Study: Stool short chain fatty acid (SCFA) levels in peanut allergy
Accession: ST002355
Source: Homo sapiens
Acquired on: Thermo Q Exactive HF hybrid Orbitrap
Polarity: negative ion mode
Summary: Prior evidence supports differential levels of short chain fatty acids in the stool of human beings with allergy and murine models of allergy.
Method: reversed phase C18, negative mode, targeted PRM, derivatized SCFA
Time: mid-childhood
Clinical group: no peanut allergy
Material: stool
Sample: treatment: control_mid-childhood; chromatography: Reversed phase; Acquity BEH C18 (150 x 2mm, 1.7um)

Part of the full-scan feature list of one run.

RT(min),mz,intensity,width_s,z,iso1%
10.31,174.0010,7.4e3,7,-,-
10.31,154.9894,6.2e3,2,-,-
10.31,239.1284,5.8e3,7,-,-
10.32,281.1367,1.6e4,4,-,-
10.32,425.1251,9.8e3,17,-,-
10.32,223.9014,8.7e3,18,-,-
10.32,255.1598,7.9e3,9,-,-
10.32,259.1548,6.7e3,6,-,-
10.32,253.9032,6.4e3,6,-,-
10.32,357.1551,2.4e4,6,-,-
10.32,425.1632,2.4e4,4,1,30
10.32,455.1218,2.3e4,3,-,-
10.32,414.1532,1.0e4,3,-,-
10.32,482.1405,8.7e3,2,-,-
10.34,457.1194,7.8e3,3,-,-
10.34,469.0932,6.1e3,2,-,-
10.34,315.1599,2.2e4,3,-,-
10.34,269.1392,1.4e4,6,-,-
10.34,423.1822,1.4e4,11,-,-
10.34,274.8854,7.9e3,20,-,-
10.34,159.9380,7.7e3,12,-,-
10.34,349.1243,5.9e3,5,-,-
10.35,342.8725,7.2e3,8,-,-
10.35,313.1115,6.0e3,4,-,-
10.35,215.0507,1.6e4,5,-,-
10.35,361.1653,1.2e4,4,-,-
10.35,420.1676,6.9e3,1,-,-
10.35,394.1383,6.7e3,6,-,-
10.35,403.8781,6.3e3,5,-,-
10.36,327.2173,1.1e4,3,-,-
10.36,283.1523,7.1e3,2,-,-
10.36,314.1677,6.9e3,7,-,-
10.36,353.1425,2.4e4,9,-,-
10.36,339.1809,1.2e4,5,-,-
10.36,261.9188,7.9e3,2,-,-
10.36,450.1178,6.9e3,6,-,-
10.36,263.8891,6.4e3,6,-,-
10.36,185.0810,6.1e3,7,-,-
10.36,168.9192,5.8e3,8,-,-
10.37,215.1646,2.0e4,4,-,-
10.37,253.1441,7.0e3,5,-,-
10.37,241.1053,6.9e3,4,-,-
10.37,283.1371,6.7e3,8,-,-
10.37,215.0667,5.9e3,2,-,-
10.37,273.1342,5.8e3,3,-,-
10.37,486.2355,2.3e4,2,1,27
10.38,461.1227,7.6e3,4,-,-
10.38,228.9597,6.1e3,6,-,-
10.38,459.8839,8.0e3,2,-,-
10.39,440.2299,1.6e4,2,-,-
10.39,444.8908,7.0e3,25,-,-
10.39,178.8143,5.8e3,2,-,-
10.39,379.0793,1.1e4,3,-,-
10.39,217.1439,7.6e3,7,-,-
10.39,316.8965,7.2e3,1,-,-
10.39,341.1957,6.5e3,3,-,-
10.39,314.9237,5.9e3,18,-,-
10.39,441.1263,5.8e3,10,-,-
10.40,385.1220,6.8e3,3,-,-
10.40,151.0389,6.2e3,9,-,-
10.40,360.8576,8.0e3,24,-,-
10.41,286.9696,6.9e3,10,-,-
10.41,312.9350,6.1e3,2,-,-
10.41,254.9053,5.8e3,11,-,-
10.41,432.8649,8.0e3,33,-,-
10.41,322.9040,7.4e3,3,-,-
10.41,243.9556,6.9e3,5,-,-
10.42,181.0153,8.8e3,13,-,-
10.42,235.9899,7.8e3,14,-,-
10.42,265.1419,7.3e3,3,-,-
10.42,181.9310,6.5e3,2,-,-
10.42,174.9961,1.5e4,13,-,-
10.42,271.1913,8.3e3,8,-,-
10.42,218.9337,7.3e3,20,-,-
10.42,196.9431,7.0e3,4,-,-
10.42,174.9152,6.9e3,3,-,-
10.42,369.9053,6.2e3,6,-,-
10.43,377.1402,9.2e3,22,-,-
10.43,329.2330,8.1e3,7,-,-
10.43,313.1114,7.0e3,3,-,-
10.43,404.8430,6.3e3,3,-,-
10.43,484.2199,1.2e4,3,-,-
10.43,283.1549,1.0e4,5,-,-
10.43,385.9386,7.3e3,9,-,-
10.43,180.8987,7.1e3,7,-,-
10.43,159.1015,6.4e3,4,-,-
10.43,325.0829,5.9e3,2,-,-
10.44,397.2227,1.3e4,3,-,-
10.44,221.0813,1.7e4,5,-,-
10.44,351.2175,9.8e3,3,-,-
10.44,320.1583,8.4e3,2,-,-
10.44,397.1159,7.0e3,3,-,-
10.44,253.9032,6.4e3,14,-,-
10.44,389.8914,5.8e3,4,-,-
10.45,334.1203,2.3e4,4,1,28
10.45,325.0789,1.3e4,2,-,-
10.45,174.0011,6.9e3,10,-,-
10.45,311.1495,6.1e3,4,-,-
10.45,342.9472,6.3e3,18,-,-
10.46,299.1860,2.3e4,8,-,-
10.46,215.0091,1.5e4,4,-,-
10.46,219.9495,7.8e3,18,-,-
10.46,229.9005,7.7e3,23,-,-
10.46,447.1269,1.1e4,3,-,-
10.47,329.0887,1.0e4,3,-,-
10.47,280.9379,5.8e3,6,-,-
10.47,363.8691,8.7e3,30,-,-
10.47,228.9597,6.1e3,2,-,-
10.47,356.9406,6.0e3,2,-,-
10.48,287.2226,1.2e4,4,-,-
10.48,394.8914,8.1e3,10,-,-
10.48,283.1185,6.9e3,3,-,-
10.48,352.9118,5.9e3,11,-,-
10.48,315.8774,5.9e3,4,-,-
10.49,299.1284,1.5e4,3,-,-
10.49,314.1678,5.9e3,5,-,-
10.49,323.1499,8.6e3,5,-,-
10.50,162.9114,7.0e3,12,-,-
10.50,392.8695,6.5e3,4,-,-
10.50,313.1115,6.3e3,3,-,-
10.51,349.1652,7.8e3,3,-,-
10.51,383.1064,7.3e3,6,-,-
10.51,168.0292,5.9e3,3,-,-
10.51,181.9310,5.9e3,2,-,-
10.51,359.1708,2.0e4,4,-,-
10.51,461.1227,1.0e4,9,-,-
10.51,179.9017,7.7e3,20,-,-
10.51,197.9223,6.6e3,8,-,-
10.51,209.9206,6.2e3,4,-,-
10.52,458.8613,6.3e3,4,-,-
10.52,159.9808,6.9e3,21,-,-
10.52,180.8987,6.7e3,2,-,-
10.52,279.1058,6.5e3,8,-,-
10.52,245.1026,6.4e3,5,-,-
10.54,327.1435,2.1e4,6,-,-
10.54,297.0619,1.5e4,10,-,-
10.54,257.1755,1.0e4,7,-,-
10.54,437.2753,7.1e3,2,-,-
10.54,373.1498,6.2e3,2,-,-
10.54,393.8935,5.9e3,3,-,-
10.54,187.9410,5.8e3,6,-,-
10.55,343.1856,8.5e3,3,-,-
10.55,321.1528,7.6e3,5,-,-
10.55,345.9014,7.1e3,17,-,-
10.55,398.1250,2.4e4,3,-,-
10.55,439.0936,1.7e4,4,-,-
10.55,413.0728,1.1e4,2,-,-
10.55,345.1340,7.7e3,2,-,-
10.55,399.1374,6.8e3,3,-,-
10.55,342.8725,6.7e3,9,-,-
10.55,259.1911,6.3e3,2,-,-
10.55,476.0807,5.9e3,2,-,-
10.55,457.1839,8.3e3,2,-,-
10.56,369.1738,1.6e4,13,-,-
10.56,174.9140,1.5e4,10,-,-
10.56,325.2912,1.3e4,5,-,-
10.56,297.2464,9.1e3,5,-,-
10.56,174.9974,8.2e3,5,-,-
10.56,318.9517,6.1e3,5,-,-
10.56,215.1646,1.4e4,3,-,-
10.56,337.2017,6.4e3,2,-,-
10.56,315.8330,6.4e3,20,-,-
10.56,367.9062,6.3e3,3,-,-
10.56,316.8965,5.8e3,5,-,-
10.56,254.9053,5.8e3,5,-,-
10.57,299.1561,6.3e3,2,-,-
10.57,267.1058,1.1e4,23,-,-
10.57,385.9386,6.3e3,3,-,-
10.57,181.0167,6.1e3,1,-,-
10.57,273.1342,5.8e3,2,-,-
10.57,439.1406,5.7e3,9,-,-
10.58,325.0793,2.3e4,8,-,-
10.58,290.1971,1.4e4,7,-,-
10.58,441.1263,8.3e3,8,-,-
10.58,360.8576,7.2e3,4,-,-
10.58,325.9006,6.6e3,9,-,-
10.58,174.0011,5.9e3,3,-,-
10.58,283.1370,5.8e3,3,-,-
10.59,496.3207,1.2e4,12,-,-
10.59,337.1842,7.5e3,28,-,-
10.59,259.8159,6.8e3,6,-,-
10.59,269.1392,6.5e3,4,-,-
10.59,209.0118,6.4e3,9,-,-
10.59,196.9431,5.9e3,1,-,-
10.59,252.8832,5.8e3,5,-,-
10.59,203.0556,9.5e3,9,-,-
10.59,235.8610,7.1e3,25,-,-
10.59,425.1252,6.5e3,6,-,-
10.59,209.9347,6.1e3,13,-,-
10.59,353.1789,6.0e3,6,-,-
10.60,351.1235,1.9e4,2,-,-
10.60,270.0883,1.6e4,3,-,-
10.60,295.1160,6.8e3,2,-,-
10.60,419.0756,1.7e4,4,-,-
10.60,327.2172,8.2e3,4,-,-
10.60,296.1867,8.1e3,3,-,-
10.60,305.1182,8.1e3,2,-,-
10.60,309.8794,7.9e3,17,-,-
10.60,320.8708,6.7e3,6,-,-
10.60,197.8071,6.2e3,8,-,-
